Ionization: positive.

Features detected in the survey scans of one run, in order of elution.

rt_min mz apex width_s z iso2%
5.07 186.960 2.9e1 4 - -
5.07 147.969 4.1e0 3 - -
5.08 169.973 1.2e1 4 - -
5.08 127.960 2.0e0 2 - -
5.09 141.959 3.4e1 6 - -
5.09 347.084 2.4e1 3 - -
5.10 117.930 6.1e0 7 - -
5.12 111.986 1.5e1 8 - -
5.12 115.966 1.0e1 4 - -
5.12 743.575 3.0e0 2 - -
5.13 137.092 3.0e0 4 - -
5.14 596.167 1.6e1 2 - -
5.14 318.032 5.1e0 5 - -
5.17 112.962 1.1e1 7 - -
5.18 143.042 6.1e0 7 - -
5.18 137.958 3.0e0 4 - -
5.19 114.971 1.0e1 8 - -
5.19 100.011 4.1e0 5 - -
5.20 156.973 1.0e1 6 - -
5.21 111.982 1.6e1 6 - -
5.21 655.169 1.4e1 4 - -
5.23 112.020 1.5e1 8 - -
5.23 117.936 1.1e1 8 - -
5.23 115.967 1.1e1 6 - -
5.23 149.949 5.3e0 7 - -
5.24 155.987 4.4e0 5 - -
5.24 223.995 2.0e0 5 - -
5.25 141.957 2.7e1 7 - -
5.25 111.518 5.5e0 8 - -
5.26 143.960 5.6e0 6 - -
5.27 186.962 3.4e1 5 - -
5.28 149.032 7.5e0 4 - -
5.29 525.115 2.8e1 5 - -
5.29 792.602 1.5e1 3 - -
5.29 631.112 1.5e1 3 - -
5.29 758.218 1.3e1 3 - -
5.31 633.086 2.5e1 4 - -
5.31 520.226 9.1e0 3 - -
5.32 562.048 9.5e0 4 - -
5.32 182.959 7.3e0 5 - -
5.33 111.987 1.0e1 5 - -
5.34 133.103 1.9e1 4 - -
5.34 191.148 3.0e1 5 - -
5.34 169.984 1.5e1 3 - -
5.34 178.987 4.1e0 5 - -
5.37 139.997 8.1e0 6 - -
5.38 479.134 5.1e0 3 - -
5.39 110.018 2.3e1 5 - -
5.39 114.975 1.2e1 5 - -
5.39 184.989 7.1e0 5 - -
5.40 126.955 5.1e0 4 - -
5.40 274.865 3.0e0 6 - -
5.40 149.018 3.0e0 4 - -
5.40 143.042 4.1e0 2 - -
5.41 117.939 1.3e1 7 - -
5.42 116.973 3.0e0 3 - -
5.43 145.929 1.3e1 7 - -
5.43 171.996 1.3e1 9 - -
5.43 130.009 6.1e0 7 - -
5.44 182.985 1.3e1 5 - -
5.45 185.023 3.8e0 4 - -
5.45 149.026 7.1e0 3 - -
5.45 208.956 4.1e0 4 - -
5.47 102.090 7.1e0 6 - -
5.48 830.204 4.1e0 4 - -
5.48 930.205 3.0e0 4 - -
5.49 112.019 2.2e1 22 - -
5.49 102.036 5.8e0 7 - -
5.51 495.143 1.0e1 5 - -
5.51 516.164 3.3e1 5 - -
5.52 714.205 1.6e1 3 - -
5.52 745.216 1.4e1 4 - -
5.52 711.190 1.2e1 3 - -
5.52 130.005 9.1e0 3 - -
5.52 467.030 3.0e0 4 - -
5.53 759.232 1.5e1 3 - -
5.53 837.140 6.9e0 4 - -
5.53 492.115 5.1e0 3 - -
5.53 142.972 5.1e0 5 - -
5.54 768.224 6.1e0 3 - -
5.54 396.074 5.1e0 4 - -
5.54 525.098 2.0e0 4 - -
5.55 158.004 1.7e1 6 - -
5.55 835.275 1.4e1 3 - -
5.55 127.966 3.0e0 7 - -
5.56 111.521 6.1e0 6 - -
5.56 447.225 4.1e0 3 - -
5.56 100.509 1.5e1 8 - -
5.56 111.525 4.1e0 3 - -
5.57 156.971 1.2e1 3 - -
5.59 693.313 2.0e0 4 - -
5.60 142.960 1.1e1 3 - -
5.60 101.010 5.1e0 3 - -
5.61 145.930 9.6e0 4 - -
5.61 130.009 8.4e0 4 - -
5.61 717.144 4.1e0 3 - -
5.64 159.965 1.5e1 6 - -
5.64 129.948 4.1e0 6 - -
5.66 331.074 3.0e0 4 - -
5.67 117.938 1.1e1 2 - -
5.67 114.972 9.1e0 6 - -
5.67 112.520 6.1e0 3 - -
5.67 383.161 3.0e0 5 - -
5.67 102.504 3.0e0 3 - -
5.68 102.012 9.5e0 4 - -
5.68 149.953 8.1e0 3 - -
5.68 800.274 3.0e0 6 - -
5.72 579.139 2.5e1 4 - -
5.72 145.929 1.1e1 4 - -
5.72 102.133 4.1e0 6 - -
5.72 102.510 3.0e0 7 - -
5.73 102.088 6.8e0 5 - -
5.74 139.995 1.3e1 5 - -
5.74 130.010 1.0e1 6 - -
5.74 109.025 3.0e0 6 - -
5.75 110.020 1.7e1 10 - -
5.76 112.016 1.6e1 7 - -
5.76 331.091 1.0e1 5 - -
5.78 579.152 3.4e1 4 - -
5.78 145.936 1.4e1 5 - -
5.78 169.976 8.1e0 4 - -
5.78 139.017 3.8e0 5 - -
5.78 185.981 3.0e0 5 - -
5.79 100.509 1.3e1 7 - -
5.81 115.967 1.7e1 7 - -
5.81 182.983 9.6e0 3 - -
5.82 142.957 4.1e0 3 - -
5.83 187.969 5.1e0 3 - -
5.84 171.999 1.3e1 7 - -
5.84 360.144 2.0e0 4 - -
5.86 159.963 9.6e0 5 - -
5.86 108.963 3.0e0 3 - -
5.87 117.939 7.8e0 8 - -
5.87 125.976 4.1e0 4 - -
5.88 121.030 1.3e1 4 - -
5.88 112.963 1.2e1 5 - -
5.88 165.991 4.1e0 4 - -
5.89 100.512 1.5e1 7 - -
5.89 102.507 4.1e0 5 - -
5.90 101.008 4.1e0 6 - -
5.92 169.984 1.4e1 4 - -
5.94 111.986 2.3e1 12 - -
5.95 258.892 1.0e1 3 - -
5.97 778.406 3.0e0 4 - -
5.98 171.989 2.0e1 4 - -
5.98 111.522 7.1e0 4 - -
5.99 124.982 2.0e0 4 - -
6.00 102.093 6.1e0 5 - -
6.00 110.021 2.4e1 7 - -
6.00 156.966 1.1e1 3 - -
6.00 139.995 8.6e0 4 - -
6.01 100.509 1.1e1 8 - -
6.02 143.958 7.6e0 10 - -
6.02 111.519 6.1e0 4 - -
6.03 112.521 6.1e0 5 - -
6.05 140.993 4.1e0 5 - -
6.05 659.196 1.7e1 4 - -
6.05 151.952 3.0e0 3 - -
6.07 126.957 9.1e0 8 - -
6.07 258.897 8.1e0 6 - -
6.07 124.958 5.1e0 6 - -
6.07 708.088 2.0e0 5 - -
6.08 828.300 4.0e0 5 - -
6.09 153.950 6.1e0 4 - -
6.11 139.992 9.5e0 4 - -
6.12 112.015 2.2e1 4 - -
6.12 100.507 1.6e1 2 - -
6.12 130.008 6.1e0 5 - -
6.12 102.508 4.1e0 4 - -
6.12 131.938 2.0e0 4 - -
6.13 691.207 8.1e0 4 - -
6.13 102.122 3.0e0 5 - -
6.13 1142.904 2.0e0 4 - -
6.14 159.968 1.2e1 7 - -
6.14 1702.169 4.1e0 4 - -
6.15 1469.683 3.0e0 3 - -
6.15 109.103 2.0e0 4 - -
6.16 110.019 2.6e1 11 - -
6.16 111.987 2.1e1 7 - -
6.16 102.012 7.7e0 5 - -
6.18 100.510 1.2e1 7 - -
6.18 145.931 1.1e1 4 - -
6.18 116.972 4.1e0 3 - -
6.19 669.174 7.1e0 3 - -
6.20 478.159 7.1e0 3 - -
6.21 171.995 1.4e1 4 - -
6.21 165.984 5.1e0 6 - -
6.22 557.175 2.8e1 6 - -
6.22 100.955 2.0e0 5 - -
6.22 115.968 1.7e1 5 - -
6.22 129.957 3.0e0 5 - -
6.23 114.975 1.1e1 5 - -
6.24 112.016 2.8e1 4 - -
6.25 158.000 1.4e1 4 - -
6.26 689.208 2.6e1 5 - -
6.26 153.987 3.0e0 5 - -
6.27 102.092 6.9e0 4 - -
6.28 690.210 1.1e1 4 1 -
6.28 126.966 7.1e0 5 - -
6.29 124.958 3.0e0 5 - -
6.31 100.513 1.2e1 4 - -
6.31 149.955 9.1e0 3 - -
6.31 595.197 4.1e0 4 - -
6.31 137.989 3.0e0 3 - -
6.32 110.018 1.9e1 8 - -
6.32 431.143 1.5e1 5 - -
6.32 493.155 3.0e0 4 - -
6.33 112.019 2.8e1 5 - -
6.33 158.007 1.7e1 19 - -
6.33 117.952 6.1e0 3 - -
6.33 670.205 3.1e0 4 - -
6.33 111.520 9.1e0 12 - -
6.34 478.154 1.0e1 5 - -
6.35 111.984 2.8e1 17 - -
6.35 114.974 1.1e1 6 - -
6.36 169.978 1.5e1 4 - -
6.36 112.954 9.1e0 5 - -
6.36 176.975 5.6e0 4 - -
6.36 109.021 4.1e0 10 - -
6.38 779.217 1.0e1 3 - -
6.38 656.112 9.1e0 3 - -
6.38 130.010 9.1e0 5 - -
6.38 743.214 8.1e0 6 - -
6.38 236.936 7.1e0 4 - -
6.38 126.961 6.1e0 3 - -
6.38 170.991 4.1e0 6 - -
6.38 149.028 2.0e0 5 - -
6.38 797.278 3.6e1 3 - -
6.38 778.242 2.1e1 6 - -
6.39 177.058 1.9e1 5 - -
6.39 802.221 1.7e1 4 - -
6.42 112.964 1.5e1 7 - -
6.42 171.993 1.1e1 3 - -
6.42 139.995 8.1e0 5 - -
6.42 117.937 4.1e0 3 - -
6.42 101.071 4.1e0 6 - -
6.43 110.022 2.0e1 6 - -
6.45 236.941 9.1e0 3 - -
6.46 163.999 2.0e0 5 - -
6.47 169.980 1.9e1 3 - -
6.48 258.892 9.4e0 5 - -
6.48 100.015 6.0e0 3 - -
6.49 116.972 2.0e0 3 - -
6.49 158.003 1.6e1 8 - -
6.49 102.016 1.0e1 5 - -
6.51 114.969 9.1e0 6 - -
6.51 127.972 4.1e0 3 - -
6.52 236.938 1.0e1 3 - -
6.52 111.517 6.1e0 3 - -
6.53 126.951 7.1e0 10 - -
6.54 101.507 3.0e0 7 - -
6.55 223.970 3.0e0 5 - -
6.55 112.515 6.1e0 8 - -
6.57 819.304 2.0e0 3 - -
6.58 100.012 4.1e0 4 - -
6.59 130.014 1.0e1 10 - -
6.59 165.979 2.0e0 5 - -
6.60 117.971 5.1e0 4 - -
6.60 110.020 2.1e1 5 - -
6.60 117.937 1.1e1 5 - -
6.60 114.974 7.1e0 4 - -
6.60 201.001 3.0e0 5 - -
6.61 116.972 3.0e0 6 - -
6.63 113.017 7.2e0 10 - -
6.63 112.523 6.1e0 5 - -
6.64 111.984 2.1e1 13 - -
6.64 159.973 9.5e0 4 - -
6.64 100.513 9.1e0 5 - -
6.66 154.987 1.6e1 3 - -
6.66 208.946 4.1e0 5 - -
6.68 169.983 1.7e1 5 - -
6.69 145.932 1.7e1 4 - -
6.69 114.970 8.1e0 7 - -
6.69 102.503 2.0e0 5 - -
6.70 129.944 3.0e0 4 - -
6.71 147.929 4.1e0 3 - -
6.71 100.510 1.6e1 27 - -
6.71 102.034 5.4e0 3 - -
6.71 140.946 3.0e0 4 - -
6.72 139.026 5.1e0 8 - -
6.73 558.169 3.0e0 4 - -
6.74 126.966 6.1e0 4 - -
6.74 108.963 3.0e0 5 - -
6.76 115.966 1.6e1 4 - -
6.77 102.093 4.1e0 5 - -
6.78 117.933 6.1e0 7 - -
6.79 112.018 3.0e1 27 - -
6.79 110.021 2.5e1 14 - -
6.79 111.521 8.3e0 17 - -
6.80 182.983 1.6e1 4 - -
6.81 621.207 2.0e0 4 - -
6.82 130.011 1.1e1 3 - -
6.82 154.998 1.4e1 4 - -
6.82 140.960 5.1e0 5 - -
6.82 110.516 3.1e0 6 - -
6.83 102.021 9.1e0 4 - -
6.84 149.956 1.0e1 5 - -
6.84 241.886 9.1e0 4 - -
6.85 169.981 1.8e1 12 - -
6.85 102.122 2.0e0 4 - -
6.86 115.966 1.7e1 4 - -
6.86 113.017 4.1e0 4 - -
6.87 182.979 1.5e1 6 - -
6.88 112.958 2.1e1 4 - -
6.88 154.993 1.6e1 3 - -
6.88 138.980 5.4e0 3 - -
6.88 114.978 1.1e1 7 - -
6.89 124.963 4.1e0 2 - -
6.90 102.100 6.1e0 3 - -
6.91 100.508 1.5e1 6 - -
6.91 111.520 1.0e1 5 - -
6.91 143.961 1.0e1 6 - -
6.92 101.506 4.1e0 5 - -
6.94 214.893 2.0e0 3 - -
6.95 171.992 1.5e1 8 - -
6.96 129.950 6.1e0 3 - -
6.99 111.986 1.9e1 5 - -
6.99 497.146 1.4e1 5 - -
6.99 187.953 5.1e0 6 - -
7.00 112.959 1.4e1 9 - -
7.00 263.857 3.0e0 5 - -
7.01 111.521 9.4e0 5 - -
7.01 599.289 9.1e0 4 - -
7.02 208.945 6.1e0 7 - -
7.02 140.999 5.1e0 5 - -
7.03 158.006 1.8e1 9 - -
7.03 241.883 9.1e0 3 - -
7.04 112.017 3.1e1 21 - -
7.04 110.521 3.0e0 4 - -
7.05 102.034 5.1e0 6 - -
7.06 147.970 4.1e0 4 - -
7.07 169.985 1.7e1 4 - -
7.08 426.016 8.0e0 4 - -
7.09 111.985 2.0e1 3 - -
7.09 182.974 1.6e1 5 - -
7.09 149.948 9.1e0 4 - -
7.10 169.980 1.6e1 4 - -
7.11 165.975 6.1e0 3 - -
7.11 160.957 3.0e0 7 - -
7.12 294.218 2.1e1 6 - -
7.12 127.973 4.0e0 5 - -
7.12 171.107 3.0e0 5 - -
7.12 1558.885 2.0e0 5 - -
7.13 149.135 2.5e1 5 - -
7.14 155.003 1.3e1 5 - -
7.14 112.521 5.1e0 7 - -
7.14 139.027 5.1e0 4 - -
7.14 102.096 5.1e0 6 - -
7.15 114.972 1.0e1 4 - -
7.15 214.161 2.0e0 4 - -
7.15 565.323 2.0e0 3 - -
7.15 307.096 2.3e1 3 - -
7.15 126.956 8.1e0 2 - -
7.15 213.897 6.1e0 5 - -
7.15 313.069 3.0e0 3 - -
7.16 115.965 1.9e1 4 - -
7.16 137.996 4.1e0 5 - -
7.16 204.967 2.0e0 3 - -
7.17 365.144 1.7e1 4 - -
7.17 163.044 9.1e0 6 - -
7.18 102.090 4.1e0 5 - -
7.20 276.211 3.1e1 4 - -
7.20 111.986 2.2e1 4 - -
7.20 111.524 1.0e1 4 - -
7.20 112.525 4.1e0 4 - -
7.20 112.089 3.0e0 3 - -
7.20 385.158 1.0e1 5 - -
7.20 147.975 5.1e0 4 - -
7.20 110.520 5.1e0 6 - -
7.22 145.933 1.2e1 12 - -
7.22 598.344 3.0e0 4 - -
7.24 111.982 1.4e1 4 - -
7.24 224.002 4.1e0 3 - -
7.24 101.505 3.0e0 5 - -
7.26 239.885 3.0e0 6 - -
7.26 110.020 2.8e1 41 - -
7.26 528.165 1.7e1 3 - -
7.27 332.102 4.1e0 3 - -
7.27 408.793 2.0e0 5 - -
7.27 138.991 2.0e0 4 - -
7.28 114.973 1.1e1 10 - -
7.29 115.964 1.5e1 4 - -
7.29 125.970 4.7e0 5 - -
7.29 100.011 3.0e0 4 - -
7.29 119.054 3.0e0 3 - -
7.30 139.986 1.4e1 3 - -
7.30 110.526 5.7e0 4 - -
7.31 241.889 1.5e1 4 - -
7.31 130.009 7.5e0 14 - -
7.31 156.967 1.4e1 7 - -
7.32 102.028 6.1e0 4 - -
7.32 126.957 5.1e0 3 - -
7.33 139.997 1.2e1 3 - -
7.34 158.003 1.5e1 4 - -
7.34 151.955 2.0e0 6 - -
7.35 111.986 3.1e1 14 - -
7.35 137.977 7.1e0 7 - -
7.37 154.992 1.8e1 6 - -
7.37 102.015 1.0e1 9 - -
7.37 117.939 8.9e0 5 - -
